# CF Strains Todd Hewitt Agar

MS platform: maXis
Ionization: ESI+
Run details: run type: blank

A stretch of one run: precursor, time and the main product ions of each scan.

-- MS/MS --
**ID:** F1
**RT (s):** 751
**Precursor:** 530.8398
pic 144.0806 intensité 30
pic 157.0023 intensité 26
pic 158.9437 intensité 35
pic 158.9645 intensité 68
pic 166.0847 intensité 25
pic 176.0628 intensité 41
pic 200.9577 intensité 24
pic 226.9521 intensité 100
pic 237.1085 intensité 23
pic 243.9425 intensité 26
pic 270.8687 intensité 26
pic 326.0184 intensité 27
pic 342.9190 intensité 26
pic 361.3153 intensité 27
pic 465.3586 intensité 32
pic 467.1979 intensité 25
pic 467.2624 intensité 28
pic 471.0429 intensité 30

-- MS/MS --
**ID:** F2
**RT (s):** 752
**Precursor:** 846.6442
pic 159.1391 intensité 16
pic 187.1523 intensité 15
pic 206.1448 intensité 17
pic 208.9831 intensité 14
pic 301.9083 intensité 15
pic 303.9116 intensité 16
pic 353.2141 intensité 14
pic 370.2572 intensité 15
pic 410.8557 intensité 17
pic 580.5206 intensité 15
pic 630.7130 intensité 15
pic 716.9916 intensité 15
pic 788.6139 intensité 15
pic 823.3544 intensité 14
pic 843.5519 intensité 14
pic 844.0704 intensité 20
pic 844.5737 intensité 15
pic 846.6381 intensité 100

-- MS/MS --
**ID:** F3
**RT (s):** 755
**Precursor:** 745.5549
pic 90.9776 intensité 4
pic 222.0449 intensité 3
pic 231.0790 intensité 3
pic 242.1075 intensité 4
pic 261.1506 intensité 3
pic 272.2070 intensité 3
pic 311.1823 intensité 4
pic 320.8650 intensité 3
pic 403.2117 intensité 4
pic 440.5301 intensité 3
pic 471.4202 intensité 3
pic 551.3370 intensité 4
pic 591.1514 intensité 3
pic 633.4335 intensité 13
pic 634.4431 intensité 8
pic 725.8143 intensité 4
pic 743.5291 intensité 4
pic 745.5563 intensité 100

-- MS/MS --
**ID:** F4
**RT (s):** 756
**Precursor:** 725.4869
pic 87.0448 intensité 42
pic 117.0870 intensité 23
pic 200.1149 intensité 21
pic 229.1461 intensité 47
pic 241.0632 intensité 32
pic 273.1919 intensité 25
pic 305.8713 intensité 24
pic 335.3686 intensité 21
pic 352.8900 intensité 21
pic 391.2624 intensité 21
pic 435.3300 intensité 21
pic 437.1985 intensité 24
pic 476.8483 intensité 21
pic 626.0309 intensité 21
pic 655.4103 intensité 25
pic 685.4335 intensité 100
pic 694.9476 intensité 22
pic 723.5160 intensité 21

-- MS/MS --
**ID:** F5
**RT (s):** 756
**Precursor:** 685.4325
pic 117.0922 intensité 13
pic 144.0751 intensité 17
pic 176.0646 intensité 14
pic 190.9040 intensité 13
pic 190.9699 intensité 12
pic 200.9527 intensité 11
pic 266.8742 intensité 13
pic 413.1963 intensité 11
pic 467.3201 intensité 14
pic 487.2797 intensité 11
pic 496.3569 intensité 14
pic 501.2941 intensité 13
pic 509.3062 intensité 12
pic 615.3827 intensité 12
pic 682.9883 intensité 14
pic 683.4353 intensité 21
pic 683.5391 intensité 14
pic 685.4305 intensité 100

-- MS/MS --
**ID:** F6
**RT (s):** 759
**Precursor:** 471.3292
pic 135.0030 intensité 13
pic 135.9818 intensité 14
pic 140.9572 intensité 10
pic 173.1205 intensité 10
pic 176.0718 intensité 10
pic 239.1202 intensité 10
pic 254.2362 intensité 10
pic 283.7378 intensité 10
pic 289.1614 intensité 13
pic 330.1917 intensité 10
pic 356.0773 intensité 10
pic 386.1878 intensité 14
pic 423.2714 intensité 10
pic 424.4542 intensité 15
pic 425.3225 intensité 11
pic 465.4753 intensité 12
pic 469.3915 intensité 21
pic 471.3264 intensité 100

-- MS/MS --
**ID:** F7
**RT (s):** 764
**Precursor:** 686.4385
pic 107.9635 intensité 48
pic 117.0917 intensité 40
pic 155.1814 intensité 47
pic 158.9758 intensité 43
pic 205.1011 intensité 65
pic 226.9500 intensité 53
pic 299.9868 intensité 43
pic 306.8916 intensité 57
pic 334.9472 intensité 42
pic 380.7650 intensité 46
pic 536.8849 intensité 48
pic 548.9697 intensité 40
pic 553.8806 intensité 54
pic 623.5777 intensité 49
pic 645.0153 intensité 44
pic 683.4311 intensité 85
pic 683.7850 intensité 40
pic 686.4332 intensité 100

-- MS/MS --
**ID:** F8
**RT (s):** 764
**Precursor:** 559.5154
pic 107.9655 intensité 18
pic 133.0101 intensité 20
pic 144.0755 intensité 27
pic 158.9614 intensité 21
pic 167.0722 intensité 16
pic 216.9298 intensité 18
pic 232.8963 intensité 20
pic 275.1379 intensité 15
pic 307.2644 intensité 16
pic 313.3400 intensité 15
pic 353.1873 intensité 15
pic 379.2150 intensité 15
pic 500.2900 intensité 17
pic 548.9419 intensité 18
pic 556.4803 intensité 17
pic 557.4434 intensité 34
pic 557.5363 intensité 19
pic 559.5156 intensité 100

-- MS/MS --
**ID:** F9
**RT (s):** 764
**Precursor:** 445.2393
pic 90.9792 intensité 13
pic 167.0284 intensité 14
pic 176.0660 intensité 12
pic 191.1215 intensité 12
pic 202.9686 intensité 17
pic 214.0071 intensité 15
pic 216.9193 intensité 15
pic 254.9785 intensité 11
pic 341.1985 intensité 26
pic 377.2935 intensité 12
pic 382.4427 intensité 11
pic 399.2362 intensité 27
pic 400.2196 intensité 12
pic 403.0850 intensité 15
pic 434.6720 intensité 14
pic 443.2930 intensité 11
pic 443.3330 intensité 23
pic 445.2379 intensité 100

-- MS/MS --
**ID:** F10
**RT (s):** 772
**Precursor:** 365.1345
pic 49.9251 intensité 54
pic 60.0117 intensité 47
pic 90.9757 intensité 100
pic 158.0495 intensité 46
pic 158.9680 intensité 62
pic 160.9669 intensité 47
pic 162.0558 intensité 89
pic 184.9719 intensité 37
pic 185.1662 intensité 67
pic 200.9681 intensité 54
pic 214.2569 intensité 44
pic 235.1219 intensité 57
pic 253.1307 intensité 60
pic 274.2741 intensité 54
pic 301.0546 intensité 69
pic 324.3178 intensité 45
pic 349.3268 intensité 40
pic 363.3457 intensité 63

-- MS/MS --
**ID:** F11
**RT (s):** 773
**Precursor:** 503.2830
pic 158.9606 intensité 12
pic 162.0497 intensité 13
pic 163.0519 intensité 15
pic 181.9505 intensité 12
pic 185.9814 intensité 15
pic 197.0142 intensité 16
pic 242.9127 intensité 14
pic 242.9437 intensité 14
pic 253.1593 intensité 14
pic 267.1246 intensité 16
pic 273.1692 intensité 13
pic 309.1346 intensité 12
pic 399.2360 intensité 13
pic 457.2771 intensité 15
pic 458.2928 intensité 21
pic 501.3466 intensité 13
pic 501.4140 intensité 14
pic 503.2801 intensité 100

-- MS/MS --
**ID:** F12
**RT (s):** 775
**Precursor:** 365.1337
pic 90.9760 intensité 63
pic 143.0038 intensité 51
pic 158.9716 intensité 65
pic 161.0189 intensité 100
pic 183.1811 intensité 47
pic 184.8936 intensité 49
pic 195.0052 intensité 55
pic 226.9434 intensité 35
pic 227.0153 intensité 63
pic 236.9948 intensité 58
pic 238.2512 intensité 81
pic 244.1573 intensité 50
pic 278.3128 intensité 37
pic 282.2933 intensité 63
pic 323.1384 intensité 40
pic 325.3291 intensité 65
pic 357.6662 intensité 100

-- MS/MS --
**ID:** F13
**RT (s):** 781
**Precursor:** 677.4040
pic 130.1595 intensité 15
pic 175.0322 intensité 18
pic 282.3142 intensité 15
pic 282.8272 intensité 15
pic 289.2589 intensité 15
pic 291.2367 intensité 14
pic 334.9649 intensité 17
pic 371.2281 intensité 14
pic 415.2317 intensité 16
pic 478.2997 intensité 16
pic 607.4055 intensité 14
pic 609.2441 intensité 18
pic 619.0724 intensité 17
pic 629.8572 intensité 23
pic 642.4974 intensité 18
pic 674.4539 intensité 17
pic 675.5521 intensité 19
pic 677.4070 intensité 100

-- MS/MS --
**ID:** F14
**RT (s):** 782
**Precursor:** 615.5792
pic 87.0450 intensité 16
pic 120.0034 intensité 18
pic 158.9806 intensité 16
pic 176.0661 intensité 18
pic 213.1062 intensité 18
pic 215.1599 intensité 21
pic 216.9540 intensité 19
pic 226.9501 intensité 38
pic 516.5688 intensité 18
pic 550.8848 intensité 19
pic 573.3821 intensité 25
pic 584.8660 intensité 16
pic 594.9134 intensité 17
pic 597.5200 intensité 16
pic 612.4093 intensité 19
pic 612.9446 intensité 21
pic 613.5265 intensité 19
pic 615.5765 intensité 100

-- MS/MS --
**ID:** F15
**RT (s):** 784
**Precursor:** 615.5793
pic 87.0413 intensité 13
pic 149.8954 intensité 16
pic 158.9631 intensité 15
pic 197.0700 intensité 13
pic 216.9222 intensité 11
pic 218.9204 intensité 13
pic 230.7984 intensité 14
pic 288.9379 intensité 12
pic 309.0193 intensité 12
pic 343.1778 intensité 15
pic 437.2863 intensité 11
pic 478.9609 intensité 15
pic 612.9251 intensité 24
pic 613.3406 intensité 21
pic 613.3928 intensité 17
pic 613.5281 intensité 11
pic 613.5628 intensité 18
pic 615.5745 intensité 100

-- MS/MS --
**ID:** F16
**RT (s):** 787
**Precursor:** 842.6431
pic 87.0449 intensité 5
pic 99.0777 intensité 6
pic 157.1456 intensité 6
pic 176.0694 intensité 5
pic 178.1196 intensité 6
pic 279.0836 intensité 8
pic 281.0990 intensité 5
pic 282.0946 intensité 5
pic 286.9836 intensité 5
pic 298.0992 intensité 5
pic 315.1956 intensité 5
pic 362.9695 intensité 6
pic 376.8091 intensité 5
pic 390.2711 intensité 5
pic 641.8153 intensité 5
pic 811.0173 intensité 5
pic 840.6329 intensité 26
pic 842.6441 intensité 100

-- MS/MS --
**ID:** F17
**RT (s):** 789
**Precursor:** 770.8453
pic 90.9766 intensité 14
pic 158.9620 intensité 11
pic 221.0450 intensité 19
pic 226.9502 intensité 100
pic 243.9400 intensité 12
pic 294.9356 intensité 18
pic 301.0089 intensité 13
pic 305.2174 intensité 13
pic 362.9236 intensité 33
pic 363.9246 intensité 13
pic 369.9947 intensité 12
pic 379.9142 intensité 13
pic 390.1966 intensité 11
pic 430.9132 intensité 18
pic 430.9849 intensité 13
pic 440.1495 intensité 12
pic 446.8142 intensité 11
pic 537.3893 intensité 13
